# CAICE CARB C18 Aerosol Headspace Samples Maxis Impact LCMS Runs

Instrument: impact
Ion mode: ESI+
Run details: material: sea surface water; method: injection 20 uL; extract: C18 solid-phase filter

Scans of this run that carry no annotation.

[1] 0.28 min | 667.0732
High (> 30 %): 622.026. Mid (5–30 %): 540.007,623.032. Low (≤ 5 %): 270.020,288.977,348.174,351.969,475.987,558.017,624.037.

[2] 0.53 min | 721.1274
High (> 30 %): 622.029. Mid (5–30 %): 100.111,164.921,213.772,415.971,540.010,558.022,568.499,622.181,623.031.

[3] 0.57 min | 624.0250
High (> 30 %): 622.029. Mid (5–30 %): 540.004. Low (≤ 5 %): 393.970,413.976,455.987,475.993,477.989,558.016.

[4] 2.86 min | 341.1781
High (> 30 %): 133.085,177.113. Mid (5–30 %): 89.059,95.047,165.094,175.101,195.118,221.139,239.147,327.199.

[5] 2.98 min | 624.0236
High (> 30 %): 622.028. Mid (5–30 %): 540.005. Low (≤ 5 %): 393.970,415.973,475.995,477.991,558.014.

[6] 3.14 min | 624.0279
High (> 30 %): 622.029. Mid (5–30 %): 477.990,540.005. Low (≤ 5 %): 393.971,415.972,455.986,475.995,541.007,558.017,624.034.

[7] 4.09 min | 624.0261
High (> 30 %): 622.029. Mid (5–30 %): 477.987,540.006. Low (≤ 5 %): 291.942,393.973,413.977,415.972,455.986,475.991,558.016.

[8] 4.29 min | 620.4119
High (> 30 %): 393.970,477.987,540.006,558.016. Mid (5–30 %): 331.955,413.975,415.973,455.988,476.000,541.011.

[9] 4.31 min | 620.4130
High (> 30 %): 477.991,540.007,558.016. Mid (5–30 %): 289.946,331.955,393.972,413.971,415.972,455.985,475.995.

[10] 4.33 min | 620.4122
High (> 30 %): 477.990,540.006,558.013. Mid (5–30 %): 331.953,393.969,413.974,415.977,455.987,475.996,541.010.

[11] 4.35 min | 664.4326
High (> 30 %): 622.024. Mid (5–30 %): 129.087,133.087,268.986,279.180,338.971,362.951,623.016,623.374,661.365.

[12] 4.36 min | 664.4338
High (> 30 %): 133.090,622.023. Mid (5–30 %): 131.076,177.111,191.127,221.147,540.006,558.010,623.023,647.420.

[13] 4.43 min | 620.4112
High (> 30 %): 477.989,540.007,558.012. Mid (5–30 %): 289.949,331.949,393.968,413.974,455.989,475.990,541.012.

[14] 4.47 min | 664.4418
High (> 30 %): 147.098,622.027. Mid (5–30 %): 103.073,191.141,385.279,457.984,517.316,560.930,623.036,647.417.

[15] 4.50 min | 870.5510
High (> 30 %): 233.191. Mid (5–30 %): 147.103,164.918,234.194,558.000,619.116,622.028,689.461,789.959,870.555.

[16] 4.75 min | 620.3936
High (> 30 %): 477.989,540.006. Mid (5–30 %): 373.964,393.972,413.976,415.972,455.986,475.996,541.013,558.016.

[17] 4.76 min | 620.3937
High (> 30 %): 477.988,540.003,558.016. Mid (5–30 %): 351.961,393.972,413.978,415.975,455.986,475.993,541.005.

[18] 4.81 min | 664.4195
High (> 30 %): 622.027. Mid (5–30 %): 129.099,191.129,228.148,478.013,496.863,542.399,623.043,632.403,648.101.

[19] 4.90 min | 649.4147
High (> 30 %): 622.026. Mid (5–30 %): 103.075,133.085,134.092,147.105,177.116,191.133,540.005,558.020,623.037.

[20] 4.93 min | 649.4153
High (> 30 %): 622.028. Mid (5–30 %): 103.074,147.101,206.129,249.023,260.249,357.253,540.012,557.747,622.131.

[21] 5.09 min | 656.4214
High (> 30 %): 622.026. Mid (5–30 %): 131.083,177.113,330.975,378.072,396.289,540.015,622.232,623.028,624.034.

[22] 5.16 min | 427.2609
High (> 30 %): 427.265. Mid (5–30 %): 103.037,109.919,115.099,161.095,172.984,262.155,262.985,273.870,343.143.

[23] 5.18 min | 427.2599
High (> 30 %): 129.087,131.954,141.127,205.131,227.170,286.235,313.187,337.837,424.311,425.393.

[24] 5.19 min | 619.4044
High (> 30 %): 477.987,540.005. Mid (5–30 %): 289.946,393.971,413.975,415.973,455.983,475.998,541.012,558.017.

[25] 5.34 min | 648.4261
High (> 30 %): 622.029. Mid (5–30 %): 101.062,102.068,147.102,158.964,200.143,213.145,302.141,375.933,450.352.

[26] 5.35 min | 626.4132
High (> 30 %): 623.030,624.034. Mid (5–30 %): 103.076,147.101,219.895,337.234,344.994,477.002,541.009,622.027.

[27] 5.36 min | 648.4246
High (> 30 %): 162.110,540.014,622.026. Mid (5–30 %): 133.088,147.100,191.119,261.154,293.194,499.348,621.463.

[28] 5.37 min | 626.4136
High (> 30 %): 623.034,624.036. Mid (5–30 %): 147.101,153.097,177.111,290.958,458.010,539.995,622.023,624.099.

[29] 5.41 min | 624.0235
High (> 30 %): 622.029. Mid (5–30 %): 540.006,558.015. Low (≤ 5 %): 333.954,393.973,413.975,415.974,455.987,477.990.

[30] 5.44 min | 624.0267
High (> 30 %): 622.029. Mid (5–30 %): 540.005. Low (≤ 5 %): 393.973,455.988,475.995,477.991,558.012,624.032.

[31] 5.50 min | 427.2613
High (> 30 %): 427.266. Mid (5–30 %): 104.994,137.056,169.052,198.922,263.980,293.198,344.976,347.032,411.269.

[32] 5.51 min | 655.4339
High (> 30 %): 622.028. Mid (5–30 %): 133.088,143.009,222.160,406.869,476.089,540.001,540.109,623.028,625.028.

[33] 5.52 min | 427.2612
High (> 30 %): 86.916,198.162,228.903,234.950,262.968,264.954,275.215,276.933,286.939,423.464.

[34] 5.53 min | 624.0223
High (> 30 %): 622.029. Mid (5–30 %): 477.989,540.004. Low (≤ 5 %): 331.953,393.972,413.978,415.970,455.986,475.992,558.021.

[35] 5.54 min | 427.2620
High (> 30 %): 177.117,205.122,206.958,208.790,228.912,232.179,266.899,292.986,304.850,420.494.

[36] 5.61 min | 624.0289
High (> 30 %): 622.029. Mid (5–30 %): 540.005. Low (≤ 5 %): 331.956,393.971,475.995,477.990,541.005,558.018,624.029.

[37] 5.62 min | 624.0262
High (> 30 %): 622.029. Mid (5–30 %): 477.986,540.007,558.013. Low (≤ 5 %): 351.961,393.971,413.976,415.975,455.988,475.994.

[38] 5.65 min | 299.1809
High (> 30 %): 299.183. Mid (5–30 %): 92.911,102.054,107.081,109.100,150.095,161.097,198.995,202.149,253.214.

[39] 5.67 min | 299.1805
High (> 30 %): 299.185. Mid (5–30 %): 102.064,159.114,179.116,198.991,205.165,207.112,224.132,225.208,295.046.

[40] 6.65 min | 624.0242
High (> 30 %): 622.029. Mid (5–30 %): 393.975,477.991,540.006,558.015. Low (≤ 5 %): 125.993,413.974,415.974,455.991,475.992.

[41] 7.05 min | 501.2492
High (> 30 %): 104.994,184.981,186.996,201.090,202.087,203.103,223.077,254.989,363.815,441.246.

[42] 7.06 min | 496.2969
High (> 30 %): 141.065,159.077,201.087,219.173. Mid (5–30 %): 149.053,202.087,219.101,307.127,326.143,367.147.

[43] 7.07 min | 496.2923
High (> 30 %): 141.065,159.075,201.088. Mid (5–30 %): 149.058,163.119,184.890,202.101,205.125,219.097,219.171.

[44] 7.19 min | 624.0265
High (> 30 %): 622.028. Mid (5–30 %): 540.005. Low (≤ 5 %): 291.943,393.975,413.981,415.972,455.985,475.996,477.986,558.014.

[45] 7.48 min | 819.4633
High (> 30 %): 421.232. Mid (5–30 %): 146.986,221.053,254.984,299.160,321.143,399.272,422.239,494.858,612.386.

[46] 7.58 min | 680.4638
High (> 30 %): 495.273,551.333,607.390,663.452. Mid (5–30 %): 262.980,269.005,496.266,608.388,664.455,665.472.

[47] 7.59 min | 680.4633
High (> 30 %): 439.207,495.264,551.330,552.332,607.391,608.398,609.409,663.454,664.456. Mid (5–30 %): 186.992.

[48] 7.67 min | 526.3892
High (> 30 %): 227.203. Mid (5–30 %): 75.960,104.991,158.093,162.937,172.122,184.891,228.202,254.979,409.915.

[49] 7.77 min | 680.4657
High (> 30 %): 439.212,495.265,496.275,551.326,552.328,607.390,608.395,663.453. Mid (5–30 %): 609.389,664.462.

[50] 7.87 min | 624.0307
High (> 30 %): 622.030. Mid (5–30 %): 186.998,475.985,477.985,540.007. Low (≤ 5 %): 269.935,393.969,413.984,455.988,558.016.

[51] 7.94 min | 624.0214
High (> 30 %): 622.026. Mid (5–30 %): 540.009,541.013,558.017. Low (≤ 5 %): 228.990,336.964,354.928,393.983,413.980,477.984.

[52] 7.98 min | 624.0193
High (> 30 %): 622.029. Mid (5–30 %): 477.994,540.003. Low (≤ 5 %): 265.919,269.936,413.980,475.988,541.017,558.016,602.023.

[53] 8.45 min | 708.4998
High (> 30 %): 495.262,551.330,552.329,607.394,608.392,663.451,664.453. Mid (5–30 %): 496.269,553.333,665.468.

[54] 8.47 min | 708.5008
High (> 30 %): 495.270,551.325,607.389,608.389,663.452. Mid (5–30 %): 228.989,439.201,496.259,552.333,664.457.

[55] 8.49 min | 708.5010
High (> 30 %): 495.266,496.266,551.333,552.334,607.391,608.404,663.451,664.454. Mid (5–30 %): 440.201,497.271.

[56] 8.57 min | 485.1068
High (> 30 %): 132.010,184.886,186.130,224.060,225.064,254.986,267.002,268.999,283.047,328.989.

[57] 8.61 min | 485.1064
High (> 30 %): 209.030,223.067,302.066,485.111. Mid (5–30 %): 224.073,227.044,283.045,299.069,301.061,358.067.

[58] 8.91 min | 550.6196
High (> 30 %): 156.952,186.996,222.964,222.969,255.244,266.894,284.838,324.883,361.925,426.227.

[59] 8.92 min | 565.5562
High (> 30 %): 282.282,310.312. Mid (5–30 %): 104.992,151.970,281.293,283.286,319.113,327.342,335.987,371.173.

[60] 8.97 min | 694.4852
High (> 30 %): 228.984,495.269,497.264,551.329,552.332,553.345,607.401,663.455. Mid (5–30 %): 608.396,664.466.
